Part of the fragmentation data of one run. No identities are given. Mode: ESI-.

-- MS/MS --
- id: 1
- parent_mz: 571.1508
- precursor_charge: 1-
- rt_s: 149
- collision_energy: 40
Peak m/z, Relative
216.808, 100
216.835, 65
301.007, 44
300.973, 27
503.165, 26
508.508, 22
525.153, 21
99.974, 19
176.829, 17
109.956, 17

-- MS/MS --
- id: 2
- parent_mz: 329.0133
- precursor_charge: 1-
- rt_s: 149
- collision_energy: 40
Peak m/z, Relative
213.883, 100
301.010, 15
300.970, 10
191.022, 9
170.941, 7
65.997, 6
168.007, 5
69.037, 5

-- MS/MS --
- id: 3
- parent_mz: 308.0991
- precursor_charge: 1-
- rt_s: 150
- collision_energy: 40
Peak m/z, Relative
216.934, 100
87.008, 45
300.991, 30
216.961, 28
260.850, 18

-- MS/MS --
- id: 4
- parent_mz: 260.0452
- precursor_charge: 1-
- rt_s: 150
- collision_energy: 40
Peak m/z, Relative
221.842, 100
223.843, 60
180.069, 44
119.051, 31
216.933, 30
130.087, 23
128.035, 19
95.118, 16
199.008, 16
188.121, 15
80.958, 13

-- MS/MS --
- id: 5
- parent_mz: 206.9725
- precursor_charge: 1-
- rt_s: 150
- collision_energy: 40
Peak m/z, Relative
162.982, 100
139.000, 79
118.992, 70
206.975, 38
161.045, 19
75.002, 17
162.925, 11
92.995, 5
59.013, 5
73.029, 4
162.959, 4
101.024, 4
192.044, 3
177.021, 3
71.013, 3
120.925, 3
122.894, 2
123.006, 2

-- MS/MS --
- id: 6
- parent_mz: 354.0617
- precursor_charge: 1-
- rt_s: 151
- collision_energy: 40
Peak m/z, Relative
216.635, 100
354.062, 65
301.001, 23
80.965, 12
129.396, 11
125.398, 11
54.553, 10

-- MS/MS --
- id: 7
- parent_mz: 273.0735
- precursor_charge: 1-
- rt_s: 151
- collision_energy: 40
Peak m/z, Relative
136.984, 100
204.973, 55
160.985, 7
71.013, 7
61.000, 7

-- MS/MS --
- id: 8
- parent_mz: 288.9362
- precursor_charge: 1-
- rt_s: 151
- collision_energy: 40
Peak m/z, Relative
243.063, 100
110.025, 40
111.020, 21
174.958, 16
158.979, 12
276.924, 12
136.985, 11
104.091, 11
146.963, 10
218.880, 10
232.761, 10
125.879, 9

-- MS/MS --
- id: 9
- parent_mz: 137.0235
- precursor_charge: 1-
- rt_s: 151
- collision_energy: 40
Peak m/z, Relative
53.557, 100
62.391, 99
77.429, 96

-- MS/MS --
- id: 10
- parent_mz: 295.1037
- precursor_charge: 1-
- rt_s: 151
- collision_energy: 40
Peak m/z, Relative
295.103, 100
59.013, 40
89.023, 28
71.013, 19
101.023, 14
119.034, 12
113.024, 10
115.039, 4
158.979, 3
115.003, 3
259.851, 3
51.046, 2

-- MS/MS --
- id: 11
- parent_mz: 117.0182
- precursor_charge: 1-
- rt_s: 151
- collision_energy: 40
Peak m/z, Relative
84.428, 100
99.924, 96

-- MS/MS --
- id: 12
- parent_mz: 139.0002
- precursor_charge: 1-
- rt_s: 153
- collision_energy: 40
Peak m/z, Relative
62.386, 100
54.810, 64

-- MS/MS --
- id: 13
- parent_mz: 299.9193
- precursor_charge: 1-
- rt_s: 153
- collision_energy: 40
Peak m/z, Relative
216.911, 100
231.935, 24
143.228, 13
133.999, 13
76.423, 12
143.434, 12
56.102, 11
83.745, 11

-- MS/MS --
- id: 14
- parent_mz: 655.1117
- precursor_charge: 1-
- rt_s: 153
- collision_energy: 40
Peak m/z, Relative
214.230, 100
300.998, 25
194.020, 8
163.989, 7
424.185, 7
158.842, 7
57.981, 6

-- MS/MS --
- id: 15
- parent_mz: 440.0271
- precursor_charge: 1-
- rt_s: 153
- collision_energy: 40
Peak m/z, Relative
214.251, 100
214.199, 73
300.982, 51
164.024, 28

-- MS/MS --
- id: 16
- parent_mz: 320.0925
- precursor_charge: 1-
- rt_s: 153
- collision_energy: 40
Peak m/z, Relative
320.097, 100
157.063, 69
128.036, 65
301.006, 50
286.108, 46
300.970, 41
76.875, 24
123.131, 23
143.047, 23
174.025, 22
119.874, 21

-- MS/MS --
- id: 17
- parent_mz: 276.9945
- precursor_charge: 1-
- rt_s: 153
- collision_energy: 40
Peak m/z, Relative
139.003, 100
276.994, 62
115.003, 58
71.013, 51
117.020, 44
172.074, 36
67.971, 35
148.011, 32

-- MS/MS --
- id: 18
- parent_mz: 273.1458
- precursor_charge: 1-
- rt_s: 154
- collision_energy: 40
Peak m/z, Relative
136.985, 100
204.973, 58
71.013, 11
160.910, 8
204.898, 7
243.243, 6
206.965, 6
215.132, 6

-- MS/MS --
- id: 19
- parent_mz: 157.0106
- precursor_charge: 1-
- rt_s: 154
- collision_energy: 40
Peak m/z, Relative
89.023, 100
97.003, 18
114.030, 16
127.004, 7
96.960, 7
69.034, 7
128.900, 7
96.969, 6
88.988, 5
93.015, 5
85.029, 5
71.013, 5
129.005, 4
84.992, 4
99.008, 4
113.060, 4
87.008, 3
139.892, 3
92.995, 3
97.093, 3
148.881, 3

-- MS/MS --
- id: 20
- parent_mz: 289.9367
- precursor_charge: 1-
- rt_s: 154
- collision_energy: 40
Peak m/z, Relative
220.443, 100
199.944, 31
52.396, 26
92.566, 25
64.650, 24
119.027, 24
87.835, 24
124.717, 24

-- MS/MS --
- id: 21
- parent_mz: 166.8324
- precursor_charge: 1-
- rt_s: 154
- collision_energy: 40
Peak m/z, Relative
166.833, 100
138.928, 90
152.011, 82
123.046, 30
98.956, 26
108.022, 15
139.040, 13
124.017, 12
110.934, 10
147.008, 9
100.041, 9
98.949, 8

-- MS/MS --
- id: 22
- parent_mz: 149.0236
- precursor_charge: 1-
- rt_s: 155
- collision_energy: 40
Peak m/z, Relative
62.373, 100
133.430, 92
54.896, 85
79.355, 82
83.182, 78
74.401, 76
51.135, 75
135.630, 74

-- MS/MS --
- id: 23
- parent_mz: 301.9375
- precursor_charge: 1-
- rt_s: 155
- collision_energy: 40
Peak m/z, Relative
220.221, 100
99.925, 48
256.940, 24
121.000, 24
116.844, 21

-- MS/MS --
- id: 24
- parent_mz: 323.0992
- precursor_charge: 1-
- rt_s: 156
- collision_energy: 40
Peak m/z, Relative
323.101, 100
78.959, 90
96.052, 53
102.956, 53
261.169, 52
163.988, 44

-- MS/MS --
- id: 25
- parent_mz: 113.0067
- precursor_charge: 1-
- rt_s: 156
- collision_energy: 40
Peak m/z, Relative
68.995, 100
50.696, 83
101.670, 78
59.540, 77
91.845, 71
62.162, 70
62.102, 70
83.864, 69

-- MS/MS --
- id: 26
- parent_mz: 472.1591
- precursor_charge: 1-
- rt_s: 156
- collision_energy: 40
Peak m/z, Relative
300.991, 100
444.708, 57
463.332, 56
396.471, 55
70.887, 47

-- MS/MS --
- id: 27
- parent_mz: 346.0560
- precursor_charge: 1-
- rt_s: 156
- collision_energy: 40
Peak m/z, Relative
78.958, 100
346.055, 66
301.003, 27
96.969, 26
300.971, 13

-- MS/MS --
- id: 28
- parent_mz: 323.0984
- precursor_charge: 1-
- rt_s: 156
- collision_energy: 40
Peak m/z, Relative
217.761, 100
78.958, 83
323.101, 74
300.988, 62
195.817, 50
96.969, 49
107.118, 45
59.013, 38

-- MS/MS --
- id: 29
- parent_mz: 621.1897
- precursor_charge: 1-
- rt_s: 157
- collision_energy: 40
Peak m/z, Relative
301.004, 100
344.673, 98
208.128, 87
319.100, 83
214.865, 76
227.068, 74
175.206, 73
446.769, 73
300.949, 70

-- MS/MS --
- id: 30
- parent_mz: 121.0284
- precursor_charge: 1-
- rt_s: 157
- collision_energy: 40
Peak m/z, Relative
121.028, 100
87.987, 6
62.084, 6
118.988, 6
54.021, 6
50.913, 6

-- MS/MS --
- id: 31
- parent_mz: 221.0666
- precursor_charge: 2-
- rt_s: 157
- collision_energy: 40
Peak m/z, Relative
218.271, 100
192.928, 93
221.069, 69
174.920, 46
92.996, 38
59.013, 28
206.022, 22
62.371, 21
85.029, 21
202.913, 19
71.013, 18
101.024, 17
409.646, 16
301.007, 16
259.035, 16
296.154, 16
113.025, 15
228.954, 14
68.706, 13

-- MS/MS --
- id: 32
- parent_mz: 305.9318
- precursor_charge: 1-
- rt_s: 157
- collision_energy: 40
Peak m/z, Relative
143.046, 100
214.769, 90
300.981, 80
128.035, 59
98.000, 56
272.090, 44
254.080, 35
103.920, 34

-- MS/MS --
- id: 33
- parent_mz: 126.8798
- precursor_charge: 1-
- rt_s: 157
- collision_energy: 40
Peak m/z, Relative
72.423, 100
58.362, 79
58.087, 77
50.848, 72
50.440, 69

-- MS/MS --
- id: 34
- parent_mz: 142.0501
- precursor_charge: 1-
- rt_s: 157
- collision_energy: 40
Peak m/z, Relative
62.392, 100
115.320, 80
60.909, 73
108.557, 71

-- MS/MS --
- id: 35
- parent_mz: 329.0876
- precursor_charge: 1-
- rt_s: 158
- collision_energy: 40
Peak m/z, Relative
215.786, 100
300.977, 17
191.021, 14
198.937, 12
96.948, 11
301.010, 10
57.080, 8

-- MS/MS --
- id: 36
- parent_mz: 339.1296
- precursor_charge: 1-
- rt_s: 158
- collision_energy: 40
Peak m/z, Relative
300.983, 100
59.013, 64
147.008, 57
119.050, 54

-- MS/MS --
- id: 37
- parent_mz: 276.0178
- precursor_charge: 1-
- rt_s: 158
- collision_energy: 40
Peak m/z, Relative
217.888, 100
186.024, 98
217.861, 93
248.026, 66
181.898, 50
232.023, 42
229.876, 41
160.844, 41
261.902, 36
66.922, 32
164.033, 32
67.969, 27
141.882, 27

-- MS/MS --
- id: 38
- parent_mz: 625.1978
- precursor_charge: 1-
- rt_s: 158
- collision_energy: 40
Peak m/z, Relative
218.272, 100
300.991, 32
344.199, 21
339.969, 20
243.137, 17

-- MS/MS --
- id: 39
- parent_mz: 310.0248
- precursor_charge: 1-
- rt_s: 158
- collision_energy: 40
Peak m/z, Relative
264.022, 100
300.980, 47
112.849, 38
148.832, 38
120.918, 35
209.015, 35
92.022, 34

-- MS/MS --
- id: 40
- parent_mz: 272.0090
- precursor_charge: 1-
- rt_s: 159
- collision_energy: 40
Peak m/z, Relative
220.116, 100
226.006, 88
220.090, 72
232.087, 30

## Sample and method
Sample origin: Triticum aestivum
Acquired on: Thermo Q Exactive HF-X Orbitrap
Study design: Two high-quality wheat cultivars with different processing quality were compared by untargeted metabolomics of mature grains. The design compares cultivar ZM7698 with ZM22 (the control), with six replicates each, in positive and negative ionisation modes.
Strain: Zhengmai 7698
Material: grain
Extract: 80% methanol
Method: negative polarity, C18
Sample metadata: cultivar: ZM7698
Dataset: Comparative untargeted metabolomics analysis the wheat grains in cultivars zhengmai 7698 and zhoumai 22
